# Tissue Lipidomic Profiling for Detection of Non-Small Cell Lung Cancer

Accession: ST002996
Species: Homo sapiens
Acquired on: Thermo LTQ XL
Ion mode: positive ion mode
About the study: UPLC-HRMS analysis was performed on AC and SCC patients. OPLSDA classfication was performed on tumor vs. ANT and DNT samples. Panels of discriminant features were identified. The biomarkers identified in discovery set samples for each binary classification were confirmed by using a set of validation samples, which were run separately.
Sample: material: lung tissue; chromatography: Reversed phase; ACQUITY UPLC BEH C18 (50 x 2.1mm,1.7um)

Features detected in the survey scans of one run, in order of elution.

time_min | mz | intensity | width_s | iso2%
1.26 | 506.324 | 9.7e5 | 12 | -
1.26 | 504.342 | 7.6e5 | 19 | -
1.26 | 443.334 | 6.4e5 | 12 | -
1.26 | 377.324 | 6.2e5 | 18 | -
1.26 | 333.300 | 6.1e5 | 18 | -
1.26 | 224.201 | 5.6e5 | 14 | -
1.26 | 196.170 | 4.8e5 | 6 | -
1.26 | 364.215 | 4.0e5 | 16 | -
1.28 | 328.321 | 5.5e6 | 21 | -
1.28 | 504.404 | 3.6e6 | 12 | -
1.28 | 245.226 | 3.1e6 | 12 | -
1.28 | 310.310 | 2.9e6 | 16 | -
1.28 | 360.256 | 1.5e6 | 14 | -
1.28 | 460.279 | 1.5e6 | 12 | -
1.28 | 1038.624 | 1.5e6 | 8 | -
1.28 | 394.353 | 1.4e6 | 14 | -
1.28 | 600.350 | 1.3e6 | 10 | -
1.28 | 360.292 | 1.2e6 | 14 | -
1.28 | 198.185 | 9.7e5 | 19 | -
1.28 | 963.604 | 9.3e5 | 6 | -
1.28 | 723.540 | 8.6e5 | 14 | -
1.28 | 636.422 | 7.8e5 | 12 | -
1.28 | 170.154 | 6.3e5 | 10 | -
1.28 | 1126.637 | 5.6e5 | 6 | -
1.28 | 342.246 | 4.8e5 | 10 | -
1.28 | 195.123 | 4.7e5 | 17 | -
1.28 | 210.185 | 4.1e5 | 6 | -
1.28 | 156.138 | 4.1e5 | 10 | -
1.30 | 565.314 | 1.5e6 | 14 | -
1.30 | 369.384 | 1.0e6 | 14 | -
1.30 | 514.352 | 9.1e5 | 8 | -
1.30 | 875.587 | 8.0e5 | 6 | -
1.30 | 350.326 | 7.9e5 | 20 | -
1.30 | 414.394 | 7.6e5 | 12 | -
1.30 | 370.404 | 6.9e5 | 14 | -
1.30 | 752.561 | 5.7e5 | 12 | -
1.30 | 662.438 | 5.6e5 | 12 | -
1.30 | 804.603 | 5.4e5 | 9 | -
1.30 | 532.338 | 4.7e5 | 12 | -
1.30 | 536.335 | 4.3e5 | 15 | -
1.30 | 348.238 | 4.3e5 | 6 | -
1.30 | 142.123 | 4.0e5 | 8 | -
1.30 | 639.288 | 3.8e5 | 10 | -
1.32 | 468.308 | 4.2e6 | 12 | -
1.32 | 440.373 | 2.9e6 | 14 | -
1.32 | 650.438 | 2.5e6 | 13 | -
1.32 | 585.270 | 1.1e6 | 11 | -
1.32 | 403.307 | 7.4e5 | 16 | -
1.32 | 556.397 | 7.2e5 | 10 | -
1.32 | 542.366 | 6.6e5 | 21 | -
1.32 | 151.096 | 4.1e5 | 14 | -
1.35 | 440.314 | 7.4e6 | 11 | -
1.35 | 495.308 | 6.0e6 | 12 | -
1.35 | 330.246 | 5.7e6 | 12 | -
1.35 | 477.297 | 1.9e6 | 12 | -
1.35 | 498.390 | 1.6e6 | 13 | -
1.35 | 107.092 | 8.7e5 | 11 | -
1.35 | 172.206 | 8.7e5 | 31 | -
1.35 | 760.577 | 8.0e5 | 11 | -
1.35 | 268.263 | 7.8e5 | 22 | -
1.35 | 294.279 | 5.6e5 | 13 | -
1.35 | 536.371 | 4.5e5 | 9 | -
1.35 | 428.137 | 4.4e5 | 8 | -
1.35 | 134.071 | 4.3e5 | 10 | -
1.35 | 286.692 | 3.8e5 | 11 | -
1.38 | 452.322 | 5.0e6 | 38 | -
1.38 | 466.331 | 2.0e6 | 9 | -
1.38 | 428.343 | 1.5e6 | 12 | -
1.38 | 365.105 | 1.3e6 | 15 | -
1.38 | 716.552 | 1.2e6 | 11 | -
1.38 | 672.527 | 1.2e6 | 9 | -
1.38 | 130.159 | 9.8e5 | 54 | -
1.38 | 753.064 | 7.2e5 | 10 | -
1.38 | 488.409 | 7.2e5 | 14 | -
1.38 | 471.329 | 6.5e5 | 30 | -
1.38 | 386.272 | 4.7e5 | 17 | -
1.38 | 435.395 | 4.5e5 | 7 | -
1.38 | 570.438 | 3.8e5 | 10 | -
1.42 | 371.101 | 6.4e6 | 9 | 20
1.42 | 354.336 | 6.0e6 | 11 | -
1.42 | 336.326 | 2.9e6 | 10 | -
1.42 | 370.368 | 2.9e6 | 12 | -
1.42 | 628.499 | 2.0e6 | 9 | -
1.42 | 376.318 | 1.6e6 | 14 | -
1.42 | 537.150 | 1.4e6 | 8 | -
1.42 | 494.360 | 1.4e6 | 11 | -
1.42 | 490.328 | 1.0e6 | 12 | -
1.42 | 676.454 | 9.5e5 | 23 | -
1.42 | 570.941 | 6.2e5 | 7 | -
1.42 | 578.478 | 5.9e5 | 10 | -
1.42 | 443.297 | 5.2e5 | 14 | -
1.42 | 380.351 | 4.9e5 | 16 | -
1.42 | 285.334 | 4.3e5 | 14 | -
1.42 | 116.144 | 4.1e5 | 12 | -
1.45 | 530.405 | 4.2e6 | 12 | -
1.45 | 584.474 | 1.8e6 | 12 | -
1.45 | 790.522 | 9.2e5 | 12 | -
1.45 | 604.382 | 8.9e5 | 12 | -
1.45 | 782.085 | 8.6e5 | 10 | -
1.45 | 519.138 | 7.0e5 | 8 | -
1.45 | 442.401 | 5.9e5 | 20 | -
1.45 | 781.582 | 4.5e5 | 12 | -
1.45 | 386.353 | 4.3e5 | 10 | -
1.47 | 511.519 | 5.4e6 | 6 | -
1.47 | 297.290 | 4.1e6 | 10 | -
1.47 | 540.447 | 1.9e6 | 12 | -
1.47 | 435.286 | 1.1e6 | 8 | -
1.47 | 951.734 | 1.0e6 | 8 | -
1.47 | 388.393 | 9.1e5 | 28 | -
1.47 | 446.399 | 7.4e5 | 12 | -
1.47 | 711.505 | 6.5e5 | 10 | -
1.47 | 878.537 | 5.4e5 | 31 | -
1.47 | 191.070 | 3.7e5 | 8 | -
1.49 | 537.535 | 7.2e6 | 8 | -
1.49 | 326.305 | 2.7e6 | 12 | -
1.49 | 421.271 | 1.8e6 | 14 | -
1.49 | 561.535 | 1.6e6 | 9 | -
1.49 | 587.356 | 1.5e6 | 10 | -
1.49 | 1069.715 | 1.2e6 | 6 | -
1.49 | 460.415 | 1.1e6 | 12 | -
1.49 | 698.481 | 1.1e6 | 13 | -
1.49 | 545.404 | 1.0e6 | 10 | -
1.49 | 644.374 | 9.3e5 | 8 | -
1.51 | 472.399 | 6.7e6 | 14 | -
1.51 | 452.313 | 5.4e6 | 9 | -
1.51 | 270.315 | 5.4e6 | 21 | -
1.51 | 562.327 | 2.8e6 | 19 | -
1.51 | 116.413 | 2.6e6 | 7 | -
1.51 | 372.347 | 2.5e6 | 13 | -
1.51 | 131.091 | 2.4e6 | 12 | -
1.51 | 496.376 | 1.8e6 | 16 | -
1.51 | 496.419 | 1.8e6 | 18 | -
1.51 | 316.321 | 1.5e6 | 12 | -
1.51 | 1019.701 | 1.5e6 | 13 | -
1.51 | 116.525 | 1.4e6 | 9 | -
1.51 | 961.659 | 1.3e6 | 8 | -
1.51 | 524.037 | 1.3e6 | 13 | -
1.51 | 524.697 | 1.3e6 | 13 | -
1.51 | 436.355 | 1.0e6 | 12 | -
1.51 | 358.331 | 8.4e5 | 13 | -
1.51 | 689.491 | 6.2e5 | 12 | -
1.51 | 131.341 | 5.2e5 | 12 | -
1.51 | 458.280 | 5.1e5 | 16 | -
1.55 | 314.341 | 4.0e6 | 23 | -
1.55 | 524.404 | 3.9e6 | 13 | -
1.55 | 463.364 | 1.9e6 | 11 | -
1.55 | 524.425 | 1.9e6 | 13 | -
1.55 | 498.415 | 1.8e6 | 12 | -
1.55 | 501.375 | 1.4e6 | 11 | -
1.55 | 356.261 | 1.3e6 | 10 | -
1.55 | 524.306 | 1.1e6 | 13 | -
1.55 | 816.538 | 6.6e5 | 14 | -
1.55 | 524.237 | 5.7e5 | 14 | -
1.55 | 354.300 | 5.1e5 | 7 | -
1.55 | 667.478 | 5.1e5 | 13 | -
1.55 | 125.000 | 4.6e5 | 9 | -
1.55 | 707.437 | 4.5e5 | 10 | -
1.55 | 114.066 | 4.4e5 | 31 | -
1.58 | 550.386 | 3.9e6 | 13 | -
1.58 | 304.261 | 3.4e6 | 14 | -
1.58 | 452.394 | 1.6e6 | 12 | -
1.58 | 457.350 | 1.4e6 | 10 | -
1.58 | 282.300 | 1.4e6 | 14 | -
1.58 | 198.185 | 1.2e6 | 19 | -
1.58 | 622.407 | 9.9e5 | 15 | -
1.58 | 270.243 | 7.2e5 | 19 | -
1.58 | 454.329 | 7.0e5 | 11 | -
1.58 | 525.341 | 7.0e5 | 10 | -
1.58 | 522.320 | 6.1e5 | 8 | -
1.58 | 162.076 | 6.0e5 | 41 | -
1.58 | 699.485 | 4.7e5 | 13 | -
1.58 | 1027.668 | 4.6e5 | 9 | -
1.58 | 135.117 | 3.8e5 | 39 | -
1.62 | 506.420 | 4.2e6 | 12 | -
1.62 | 442.388 | 3.4e6 | 10 | -
1.62 | 564.394 | 1.8e6 | 17 | -
1.62 | 678.469 | 1.7e6 | 10 | -
1.62 | 774.490 | 1.4e6 | 12 | -
1.62 | 184.169 | 1.3e6 | 14 | -
1.62 | 290.268 | 1.1e6 | 8 | -
1.62 | 240.232 | 1.1e6 | 16 | -
1.62 | 408.368 | 9.5e5 | 19 | -
1.62 | 120.579 | 9.3e5 | 12 | -
1.62 | 107.181 | 7.8e5 | 8 | -
1.62 | 299.306 | 6.6e5 | 16 | -
1.62 | 1007.630 | 6.5e5 | 12 | -
1.62 | 382.440 | 6.2e5 | 15 | -
1.62 | 748.475 | 6.0e5 | 12 | -
1.62 | 149.132 | 5.4e5 | 14 | -
1.62 | 888.469 | 4.8e5 | 17 | -
1.62 | 159.042 | 4.5e5 | 12 | -
1.62 | 327.337 | 4.4e5 | 14 | -
1.62 | 177.164 | 4.3e5 | 12 | -
1.65 | 247.242 | 4.0e6 | 16 | -
1.65 | 504.306 | 3.5e6 | 16 | -
1.65 | 282.263 | 3.5e6 | 16 | -
1.65 | 508.339 | 3.3e6 | 14 | -
1.65 | 566.382 | 1.7e6 | 10 | -
1.65 | 282.258 | 1.5e6 | 16 | -
1.65 | 226.216 | 1.4e6 | 18 | -
